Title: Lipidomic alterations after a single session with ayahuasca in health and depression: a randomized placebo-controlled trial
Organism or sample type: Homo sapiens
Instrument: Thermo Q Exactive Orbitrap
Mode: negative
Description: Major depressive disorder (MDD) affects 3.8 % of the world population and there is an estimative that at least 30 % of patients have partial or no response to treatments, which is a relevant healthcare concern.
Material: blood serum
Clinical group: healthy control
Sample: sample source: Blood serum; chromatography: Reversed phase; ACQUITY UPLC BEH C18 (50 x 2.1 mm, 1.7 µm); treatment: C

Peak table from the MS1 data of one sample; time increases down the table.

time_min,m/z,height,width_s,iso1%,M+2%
8.40,280.2364,1.8e5,23,-,-
8.40,271.1190,1.4e5,32,-,-
8.40,125.0431,1.2e5,10,-,-
8.40,403.1970,1.0e5,8,-,-
8.42,407.2650,2.7e5,33,-,-
8.42,331.1398,2.0e5,9,-,-
8.42,168.0302,1.8e5,44,-,-
8.42,731.4770,1.4e5,9,-,-
8.43,465.5706,4.1e5,20,-,-
8.43,525.2506,3.5e5,6,-,-
8.43,568.3624,2.8e5,12,-,-
8.43,172.1424,1.9e5,47,-,-
8.43,187.1340,1.7e5,12,-,-
8.43,174.9926,1.3e5,24,-,-
8.43,323.2206,1.3e5,5,-,-
8.43,287.0448,1.0e5,7,-,-
8.44,830.5906,1.7e5,22,-,-
8.44,245.9970,1.3e5,13,-,-
8.44,112.0016,1.2e5,7,-,-
8.44,689.3626,1.2e5,8,-,-
8.44,301.0778,1.1e5,5,-,-
8.44,408.2867,9.4e4,6,-,-
8.45,563.2350,4.3e5,7,47,-
8.45,647.5115,1.9e5,19,-,-
8.45,427.2146,1.6e5,6,-,-
8.45,543.3197,1.6e5,5,-,-
8.45,271.2283,1.5e5,22,-,-
8.45,331.1765,1.4e5,15,-,-
8.45,276.9429,1.3e5,14,-,-
8.45,256.9462,1.2e5,7,-,-
8.45,116.9287,1.1e5,4,-,-
8.45,200.9451,1.1e5,4,-,-
8.46,437.2767,5.0e5,29,-,-
8.46,418.3261,4.0e5,8,-,-
8.46,465.0354,3.7e5,9,-,-
8.46,101.0608,2.2e5,12,-,-
8.46,466.3376,2.1e5,12,-,-
8.46,407.2933,2.0e5,7,-,-
8.46,775.6134,1.8e5,10,-,-
8.46,360.9770,1.2e5,24,-,-
8.46,569.3673,1.1e5,4,-,-
8.48,417.3405,2.4e5,17,-,-
8.48,359.1520,1.8e5,6,-,-
8.48,400.9985,1.7e5,19,-,-
8.48,168.0197,1.5e5,47,-,-
8.48,224.9930,1.5e5,19,-,-
8.48,291.0077,1.1e5,12,-,-
8.49,391.3058,3.0e5,42,-,-
8.49,588.3078,1.4e5,18,-,-
8.49,227.1290,1.4e5,20,-,-
8.49,765.2873,1.4e5,5,-,-
8.49,173.1183,1.3e5,7,-,-
8.49,257.2399,1.2e5,10,-,-
8.49,300.2633,1.2e5,8,-,-
8.49,423.2599,1.1e5,5,-,-
8.50,841.5781,2.0e5,14,-,-
8.50,466.4336,1.7e5,29,-,-
8.50,793.5687,1.6e5,14,-,-
8.50,126.9050,1.6e5,48,-,-
8.50,663.5292,1.6e5,11,-,-
8.50,439.3800,1.3e5,4,-,-
8.50,201.0769,1.2e5,17,-,-
8.50,343.1760,1.1e5,11,-,-
8.50,289.1295,8.0e4,7,-,-
8.51,537.4879,2.0e5,24,-,-
8.51,267.2331,1.8e5,45,-,-
8.51,357.1918,1.7e5,8,-,-
8.51,302.9991,1.7e5,19,-,-
8.51,671.2965,1.4e5,5,-,-
8.51,156.0051,1.3e5,10,-,-
8.52,311.9017,1.6e5,12,-,-
8.52,387.3304,1.2e5,9,-,-
8.52,122.0329,1.2e5,5,-,-
8.52,390.9144,1.1e5,20,-,-
8.54,141.0124,2.1e5,7,-,-
8.54,285.0263,1.9e5,12,-,-
8.54,239.1290,1.4e5,10,-,-
8.54,359.2081,1.3e5,9,-,-
8.54,259.1554,1.2e5,7,-,-
8.54,153.0923,1.1e5,5,-,-
8.54,393.2672,1.1e5,4,-,-
8.55,459.3282,5.0e5,32,46,-
8.55,448.9976,1.9e5,7,-,-
8.55,216.9180,1.7e5,28,-,-
8.55,371.1703,1.4e5,16,-,-
8.55,496.3405,1.3e5,6,-,-
8.55,255.9489,1.2e5,7,-,-
8.56,217.0136,3.1e5,19,-,-
8.57,141.0113,3.4e5,36,-,-
8.57,563.2749,2.4e5,10,-,-
8.57,359.1711,2.4e5,30,-,-
8.57,548.2973,1.5e5,9,-,-
8.57,476.9857,1.4e5,9,-,-
8.57,360.0171,1.3e5,6,-,-
8.57,336.9525,1.3e5,8,-,-
8.57,287.1140,1.2e5,8,-,-
8.57,305.1609,1.1e5,7,-,-
8.58,360.9774,1.9e5,10,-,-
8.58,113.0609,1.1e5,7,-,-
8.58,485.2137,1.1e5,5,-,-
8.60,375.2936,4.6e5,39,-,-
8.60,686.5690,4.3e5,24,-,-
8.60,401.2187,2.0e5,13,-,-
8.60,392.9050,1.7e5,10,-,-
8.60,224.0234,1.6e5,10,-,-
8.60,203.0293,1.4e5,9,-,-
8.60,200.1738,1.4e5,18,-,-
8.60,157.0059,1.2e5,4,-,-
8.61,465.2633,4.7e5,9,-,-
8.61,827.6002,2.1e5,7,-,-
8.61,227.1655,2.1e5,12,-,-
8.61,603.3057,1.8e5,10,-,-
8.61,140.9729,1.6e5,5,-,-
8.61,274.9622,1.6e5,15,-,-
8.62,465.0416,4.5e5,12,45,-
8.62,593.5157,1.8e5,13,-,-
8.62,625.2868,1.8e5,9,-,-
8.62,441.0189,1.4e5,4,-,-
8.62,301.0106,1.4e5,4,-,-
8.62,192.1396,1.2e5,8,-,-
8.63,270.2523,2.2e5,42,-,-
8.63,616.2730,1.8e5,5,-,-
8.63,209.0044,1.8e5,31,-,-
8.63,375.2031,1.7e5,20,-,-
8.63,196.9943,1.6e5,20,-,-
8.63,687.5427,1.4e5,7,-,-
8.63,171.0663,1.2e5,6,-,-
8.65,465.5822,3.8e5,12,-,-
8.65,431.3369,2.9e5,4,-,-
8.65,544.2315,2.5e5,55,-,-
8.65,466.2654,2.0e5,19,-,-
8.65,269.0132,1.4e5,9,-,-
8.65,685.5997,1.3e5,9,-,-
8.65,227.0925,1.3e5,4,-,-
8.65,217.0898,1.2e5,6,-,-
8.66,366.2701,2.0e5,13,-,-
8.66,318.9951,1.9e5,34,-,-
8.66,123.9020,1.3e5,4,-,-
8.66,203.9828,1.3e5,28,-,-
8.66,173.0818,1.2e5,12,-,-
8.67,228.0455,2.4e5,12,-,-
8.67,396.9835,2.1e5,35,-,-
8.67,565.2675,1.6e5,3,-,-
8.67,425.3648,1.6e5,7,-,-
8.67,158.9889,1.4e5,31,-,-
8.67,200.9451,1.1e5,4,-,-
8.68,217.0124,3.5e5,37,-,-
8.68,228.2050,2.3e5,58,-,-
8.68,180.0667,1.9e5,44,-,-
8.68,605.2518,1.7e5,6,-,-
8.68,387.2756,1.5e5,12,-,-
8.68,112.9823,1.4e5,12,-,-
8.68,331.1397,1.3e5,4,-,-
8.69,396.9311,3.4e5,36,-,-
8.69,273.1345,2.7e5,38,-,-
8.69,830.5910,2.0e5,21,-,-
8.69,173.1182,1.8e5,7,-,-
8.69,229.1080,1.6e5,14,-,-
8.69,248.0801,1.5e5,18,-,-
8.69,868.6088,1.4e5,10,-,-
8.69,126.9871,1.2e5,4,-,-
8.71,465.0334,3.7e5,4,-,-
8.71,855.5925,2.5e5,6,-,-
8.71,693.3018,2.5e5,25,-,-
8.71,588.3067,2.2e5,7,-,-
8.71,793.5678,2.2e5,8,-,-
8.71,463.2932,2.1e5,45,-,-
8.71,224.0233,1.9e5,4,-,-
8.71,125.0971,1.8e5,22,-,-
8.71,495.4423,1.7e5,7,-,-
8.71,173.0455,1.4e5,10,-,-
8.71,301.1295,1.1e5,5,-,-
8.72,515.2817,4.0e5,13,-,-
8.72,242.1762,2.7e5,67,-,-
8.72,691.5606,2.5e5,23,-,-
8.72,304.9642,2.4e5,43,-,-
8.72,532.2869,2.3e5,17,-,-
8.72,313.1654,2.1e5,17,-,-
8.72,300.0807,2.1e5,19,-,-
8.72,487.2096,2.0e5,33,-,-
8.72,801.2627,1.8e5,22,-,-
8.72,327.2541,1.8e5,31,-,-
8.72,341.1969,1.7e5,6,-,-
8.72,243.1239,1.7e5,28,-,-
8.72,509.3158,1.5e5,7,-,-
8.72,215.1290,1.5e5,8,-,-
8.72,301.1657,1.5e5,9,-,-
8.72,183.0331,1.4e5,45,-,-
8.72,509.3341,1.4e5,12,-,-
8.72,174.9924,1.4e5,7,-,-
8.73,445.2579,5.2e5,42,36,-
8.73,542.3005,4.7e5,10,-,-
8.73,407.2827,4.6e5,47,34,-
8.73,509.3585,4.2e5,12,-,-
8.73,621.2982,3.6e5,12,-,-
8.73,417.3407,3.4e5,12,-,-
8.73,423.3843,3.2e5,17,-,-
8.73,545.2849,3.0e5,35,-,-
8.73,415.2339,2.0e5,17,-,-
8.73,203.0293,1.9e5,11,-,-
